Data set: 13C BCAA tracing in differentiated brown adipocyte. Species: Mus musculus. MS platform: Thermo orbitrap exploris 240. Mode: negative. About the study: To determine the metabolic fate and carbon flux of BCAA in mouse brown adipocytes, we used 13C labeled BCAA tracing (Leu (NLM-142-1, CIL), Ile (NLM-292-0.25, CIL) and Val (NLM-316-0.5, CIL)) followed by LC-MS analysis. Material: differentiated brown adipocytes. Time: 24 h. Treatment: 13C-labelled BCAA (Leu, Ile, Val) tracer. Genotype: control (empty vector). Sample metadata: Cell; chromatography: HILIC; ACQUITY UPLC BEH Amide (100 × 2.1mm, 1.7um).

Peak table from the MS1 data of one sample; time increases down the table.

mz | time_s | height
175.0379 | 425 | 1.6e5
204.9706 | 425 | 1.6e5
165.0404 | 425 | 1.5e5
325.0770 | 425 | 1.4e5
282.0335 | 425 | 1.4e5
125.0244 | 425 | 1.3e5
128.0351 | 425 | 1.2e5
184.0285 | 425 | 1.1e5
166.9837 | 425 | 1.1e5
381.0089 | 425 | 9.3e4
175.0248 | 425 | 9.2e4
368.9764 | 425 | 8.5e4
113.0244 | 425 | 8.1e4
156.0013 | 425 | 7.7e4
237.0620 | 425 | 7.4e4
155.0018 | 426 | 1.1e6
115.0037 | 426 | 3.0e5
203.0860 | 426 | 2.6e5
156.0303 | 426 | 2.6e5
269.0879 | 426 | 2.2e5
163.0249 | 426 | 2.1e5
158.0095 | 426 | 1.0e5
78.9588 | 426 | 1.0e5
114.0561 | 426 | 9.6e4
107.0535 | 426 | 9.0e4
116.0353 | 426 | 8.4e4
324.0511 | 426 | 8.2e4
250.0310 | 427 | 6.2e5
278.9814 | 427 | 4.0e5
784.1503 | 427 | 2.4e5
179.0381 | 427 | 1.7e5
122.0726 | 427 | 8.7e4
562.0922 | 428 | 9.7e5
112.9856 | 428 | 7.8e5
168.0278 | 428 | 7.3e5
228.0490 | 428 | 5.4e5
359.0442 | 428 | 3.8e5
335.0794 | 428 | 2.9e5
217.0466 | 428 | 2.2e5
231.0236 | 428 | 1.8e5
361.0067 | 428 | 1.4e5
404.0863 | 428 | 1.3e5
506.0980 | 429 | 4.5e5
484.1160 | 429 | 4.5e5
293.0992 | 429 | 4.3e5
136.9646 | 429 | 4.0e5
245.9712 | 429 | 3.9e5
103.0594 | 429 | 3.2e5
98.0247 | 429 | 3.2e5
336.0510 | 429 | 2.8e5
353.0364 | 429 | 2.7e5
183.9707 | 429 | 2.4e5
147.0432 | 429 | 2.1e5
320.0113 | 429 | 1.6e5
488.1622 | 429 | 9.1e4
452.0951 | 429 | 8.5e4
251.0036 | 429 | 7.3e4
475.1116 | 430 | 7.5e5
497.0936 | 430 | 7.5e5
119.0350 | 430 | 4.8e5
305.0451 | 430 | 2.5e5
451.1139 | 430 | 2.1e5
519.0756 | 430 | 1.7e5
367.0561 | 430 | 1.4e5
160.0251 | 430 | 1.4e5
290.1271 | 430 | 1.1e5
666.1295 | 430 | 1.0e5
513.0678 | 430 | 9.6e4
320.0560 | 430 | 7.6e4
657.1248 | 430 | 4.6e5
207.0511 | 430 | 4.0e5
307.0752 | 430 | 3.1e5
123.9021 | 430 | 2.2e5
272.0890 | 430 | 2.1e5
309.0400 | 430 | 2.1e5
321.0876 | 430 | 1.9e5
114.9363 | 430 | 1.8e5
679.1064 | 430 | 1.4e5
310.0792 | 430 | 1.4e5
344.0318 | 430 | 1.2e5
229.0119 | 430 | 8.2e4
116.9345 | 430 | 7.7e4
258.0732 | 430 | 7.6e4
125.8991 | 430 | 7.4e4
635.1426 | 431 | 1.1e6
155.0018 | 431 | 9.1e5
235.9917 | 431 | 4.0e5
233.0475 | 431 | 2.7e5
279.0350 | 431 | 2.3e5
664.1177 | 431 | 2.1e5
71.0137 | 431 | 2.1e5
350.0399 | 431 | 1.7e5
410.0611 | 431 | 1.1e5
327.0019 | 431 | 1.1e5
125.9004 | 431 | 9.0e4
357.0118 | 431 | 8.3e4
321.0639 | 431 | 7.5e4
112.9857 | 432 | 7.3e5
241.0119 | 432 | 2.2e5
438.0822 | 432 | 1.9e5
432.0433 | 432 | 9.2e4
391.0538 | 432 | 7.3e4
462.0799 | 433 | 4.4e5
484.0619 | 433 | 3.0e5
72.9931 | 433 | 2.8e5
570.0763 | 433 | 1.8e5
215.0174 | 433 | 1.8e5
302.0496 | 433 | 1.3e5
640.0657 | 433 | 1.3e5
332.9819 | 433 | 9.4e4
304.9919 | 433 | 9.2e4
506.0439 | 433 | 7.3e4
71.0138 | 434 | 5.2e5
386.9690 | 434 | 3.3e5
331.9480 | 434 | 2.7e5
236.9992 | 434 | 2.3e5
278.0320 | 434 | 2.1e5
267.0358 | 434 | 2.0e5
483.0780 | 434 | 1.8e5
444.0370 | 434 | 1.7e5
461.0959 | 434 | 1.4e5
301.0655 | 434 | 1.1e5
118.0138 | 434 | 7.4e4
288.0338 | 435 | 1.1e6
155.0018 | 435 | 8.8e5
287.0498 | 435 | 6.8e5
314.9655 | 435 | 5.4e5
310.0158 | 435 | 2.4e5
443.0530 | 435 | 1.9e5
313.9690 | 435 | 1.7e5
331.0136 | 435 | 1.4e5
331.9978 | 435 | 1.2e5
619.0701 | 435 | 1.1e5
442.0690 | 435 | 1.0e5
292.0280 | 435 | 7.9e4
133.0178 | 436 | 7.5e5
112.9857 | 436 | 6.9e5
214.0333 | 436 | 2.6e5
309.0318 | 436 | 2.1e5
232.9395 | 436 | 2.0e5
236.0153 | 437 | 4.8e5
154.0122 | 437 | 1.9e5
133.0333 | 437 | 1.9e5
203.0310 | 437 | 8.7e4
217.9918 | 437 | 3.6e5
217.0078 | 437 | 2.3e5
318.0185 | 437 | 1.7e5
101.0244 | 438 | 6.4e5
251.9893 | 438 | 9.4e4
133.0204 | 438 | 7.8e4
412.0683 | 439 | 3.3e5
355.0408 | 439 | 1.7e5
160.0615 | 439 | 1.2e5
428.0575 | 439 | 8.0e4
486.0432 | 440 | 1.5e5
190.0357 | 440 | 1.2e5
263.0126 | 442 | 9.3e4
272.0542 | 442 | 4.5e5
386.0329 | 442 | 1.5e5
294.0362 | 442 | 1.1e5
198.0173 | 442 | 7.9e4
119.0350 | 443 | 3.8e5
88.9880 | 443 | 3.8e5
88.0404 | 443 | 3.8e5
121.0885 | 443 | 2.0e5
210.9723 | 443 | 7.5e4
146.9660 | 444 | 2.4e5
542.0809 | 444 | 2.1e5
299.0063 | 444 | 1.0e5
181.0094 | 444 | 9.0e4
264.1090 | 444 | 8.0e4
223.0200 | 445 | 2.2e5
154.0622 | 445 | 2.2e5
313.9311 | 445 | 2.0e5
278.0006 | 445 | 1.6e5
246.9812 | 445 | 1.3e5
305.0232 | 445 | 1.1e5
258.0467 | 445 | 9.7e4
143.9914 | 445 | 8.6e4
534.0973 | 446 | 1.8e5
232.9791 | 446 | 8.9e4
283.0287 | 446 | 7.7e4
194.9059 | 446 | 6.6e5
258.0385 | 446 | 3.1e5
308.0560 | 446 | 2.1e5
280.0204 | 446 | 9.9e4
196.9943 | 446 | 7.8e4
158.0094 | 446 | 7.6e4
175.0360 | 447 | 7.9e5
240.8708 | 447 | 2.0e5
238.8701 | 447 | 1.4e5
116.0353 | 447 | 1.1e5
234.8722 | 447 | 1.1e5
272.0890 | 447 | 1.0e5
239.8715 | 447 | 7.8e4
343.0688 | 448 | 5.2e5
88.0404 | 448 | 3.3e5
425.0721 | 448 | 1.2e5
365.0509 | 448 | 9.8e4
374.0660 | 449 | 2.6e5
353.0768 | 450 | 6.4e5
304.1152 | 450 | 3.5e5
403.5553 | 450 | 2.5e5
399.0460 | 450 | 1.8e5
375.0588 | 450 | 1.3e5
808.1190 | 450 | 9.0e4
356.8812 | 450 | 8.9e4
320.0560 | 450 | 7.9e4
274.9916 | 451 | 1.3e5
203.0674 | 451 | 1.2e5
188.9626 | 451 | 1.2e5
243.0986 | 451 | 9.6e4
78.9590 | 451 | 4.3e5
192.9883 | 451 | 3.0e5
195.9058 | 451 | 1.6e5
237.8713 | 451 | 1.3e5
296.9735 | 451 | 1.1e5
266.9400 | 451 | 1.0e5
194.9059 | 452 | 8.9e5
155.0018 | 452 | 8.4e5
482.1450 | 452 | 4.2e5
272.8833 | 452 | 1.6e5
219.0622 | 452 | 1.3e5
208.9346 | 452 | 1.1e5
504.1269 | 452 | 9.9e4
307.1149 | 452 | 9.0e4
235.9536 | 453 | 6.6e5
172.9579 | 453 | 6.3e5
440.1323 | 453 | 4.0e5
116.9286 | 453 | 2.0e5
219.5626 | 453 | 1.6e5
236.9531 | 453 | 1.4e5
129.0180 | 453 | 1.2e5
288.9498 | 453 | 8.6e4
242.8728 | 453 | 7.3e4
225.0994 | 454 | 1.8e5
188.0200 | 454 | 1.7e5
96.9601 | 455 | 5.3e5
173.0034 | 455 | 1.9e5
155.0018 | 456 | 9.1e5
216.9091 | 456 | 1.9e5
282.9484 | 456 | 1.4e5
563.1238 | 456 | 7.0e5
86.0328 | 456 | 4.2e5
112.0122 | 456 | 4.1e5
131.0261 | 456 | 4.0e5
200.9452 | 456 | 3.0e5
177.0225 | 456 | 2.5e5
270.9255 | 456 | 2.4e5
238.8914 | 456 | 2.1e5
661.0912 | 456 | 1.9e5
178.9632 | 456 | 1.2e5
635.0647 | 456 | 1.2e5
281.0582 | 456 | 9.8e4
346.0553 | 457 | 5.8e5
336.8590 | 457 | 5.3e5
119.0350 | 457 | 4.8e5
444.0231 | 457 | 2.6e5
259.8395 | 457 | 2.4e5
429.0579 | 457 | 2.2e5
456.8078 | 457 | 1.8e5
232.8834 | 457 | 1.6e5
179.0381 | 457 | 1.5e5
416.0218 | 457 | 1.1e5
176.9169 | 458 | 9.5e5
314.8771 | 458 | 7.5e5
112.9856 | 458 | 6.8e5
254.8944 | 458 | 5.7e5
292.8951 | 458 | 4.3e5
434.8260 | 458 | 2.5e5
412.8440 | 458 | 2.4e5
97.9595 | 458 | 2.2e5
198.9193 | 458 | 2.0e5
218.9053 | 458 | 2.0e5
823.9917 | 458 | 2.0e5
203.0741 | 458 | 1.2e5
316.8727 | 458 | 1.2e5
541.9907 | 458 | 9.3e4
330.8421 | 458 | 8.8e4
641.0910 | 458 | 8.2e4
302.5337 | 459 | 7.9e5
196.8855 | 459 | 2.7e5
300.0397 | 459 | 1.9e5
145.0417 | 460 | 1.0e6
189.0316 | 460 | 9.0e5
252.9148 | 460 | 9.0e5
726.0242 | 460 | 3.5e5
101.0518 | 460 | 2.8e5
127.0312 | 460 | 2.7e5
143.0350 | 460 | 2.7e5
251.9586 | 460 | 2.2e5
252.9426 | 460 | 2.1e5
175.9370 | 460 | 1.3e5
193.0450 | 460 | 1.3e5
253.9143 | 460 | 1.0e5
254.9112 | 460 | 9.6e4
230.9816 | 460 | 8.5e4
176.9335 | 460 | 8.2e4
402.0281 | 460 | 7.3e4
268.9739 | 461 | 8.9e5
352.0452 | 461 | 3.9e5
628.0565 | 461 | 3.5e5
88.0404 | 461 | 3.0e5
270.9254 | 461 | 3.0e5
496.0740 | 461 | 1.7e5
312.8557 | 461 | 1.7e5
270.9318 | 461 | 1.6e5
153.9911 | 461 | 1.4e5
310.8550 | 461 | 1.2e5
305.0282 | 461 | 1.1e5
309.8562 | 461 | 1.1e5
306.8571 | 461 | 1.1e5
261.0018 | 461 | 1.0e5
224.9805 | 461 | 9.3e4
171.0064 | 462 | 9.9e5
760.0689 | 462 | 3.4e5
248.9838 | 462 | 1.3e5
154.9751 | 462 | 9.8e4
353.0291 | 462 | 9.0e4
96.9696 | 462 | 7.9e4
540.0536 | 462 | 9.5e5
88.9880 | 462 | 7.0e5
226.9963 | 462 | 6.6e5
744.1054 | 462 | 6.1e5
535.0374 | 462 | 5.2e5
337.0350 | 462 | 2.1e5
662.6038 | 462 | 2.0e5
684.0841 | 462 | 1.6e5
101.0244 | 463 | 4.4e5
377.0656 | 463 | 3.2e5
195.0510 | 463 | 1.2e5
236.9880 | 464 | 9.1e5
314.9655 | 464 | 3.1e5
235.9916 | 464 | 2.3e5
356.8812 | 464 | 1.1e5
290.0996 | 464 | 9.2e4
155.0018 | 465 | 9.9e5
189.0517 | 465 | 9.7e5
415.0621 | 465 | 9.1e5
497.0653 | 465 | 2.7e5
138.9802 | 465 | 2.4e5
431.0264 | 465 | 1.6e5
136.0243 | 465 | 1.1e5
196.0744 | 465 | 7.9e4
210.9723 | 465 | 7.6e4
237.8712 | 465 | 7.6e4
101.0244 | 466 | 4.7e5
119.0350 | 466 | 4.3e5
116.9286 | 466 | 3.2e5
272.8833 | 466 | 3.0e5
195.9059 | 466 | 2.5e5
240.8708 | 466 | 1.2e5
192.9114 | 466 | 9.7e4
238.8701 | 466 | 8.4e4
172.9579 | 467 | 9.5e5
235.9536 | 467 | 9.1e5
208.0454 | 467 | 7.6e5
313.9311 | 467 | 2.8e5
278.0006 | 467 | 2.4e5
99.0063 | 467 | 2.2e5
236.9530 | 467 | 1.8e5
232.9791 | 467 | 1.3e5
146.9660 | 467 | 1.2e5
154.9474 | 467 | 1.2e5
196.9943 | 467 | 1.1e5
246.9813 | 467 | 9.7e4
173.9575 | 467 | 8.9e4
299.0064 | 467 | 8.6e4
207.0420 | 467 | 8.2e4
232.9252 | 467 | 7.9e4
613.1402 | 467 | 4.2e5
132.0303 | 467 | 3.2e5
323.0288 | 467 | 2.7e5
154.0622 | 467 | 2.0e5
223.0200 | 467 | 1.8e5
208.9346 | 467 | 1.4e5
180.0640 | 467 | 8.9e4
181.0094 | 467 | 7.4e4
294.9350 | 468 | 7.8e4
209.0488 | 469 | 3.4e5
319.0437 | 469 | 3.0e5
136.9645 | 469 | 2.7e5
621.0853 | 469 | 2.1e5
301.0331 | 469 | 2.0e5
288.9498 | 469 | 1.7e5
216.9575 | 469 | 1.2e5
300.0491 | 469 | 8.8e4
632.1003 | 470 | 9.9e5
96.9696 | 470 | 9.7e5
88.9880 | 470 | 8.0e5
443.0461 | 470 | 6.6e5
192.0180 | 470 | 6.0e5
566.1234 | 470 | 4.8e5
654.0825 | 470 | 4.0e5
288.0060 | 470 | 2.3e5
452.0362 | 470 | 1.8e5
603.0750 | 470 | 1.8e5
465.0280 | 470 | 1.7e5
315.0124 | 470 | 1.6e5
174.9374 | 470 | 1.3e5
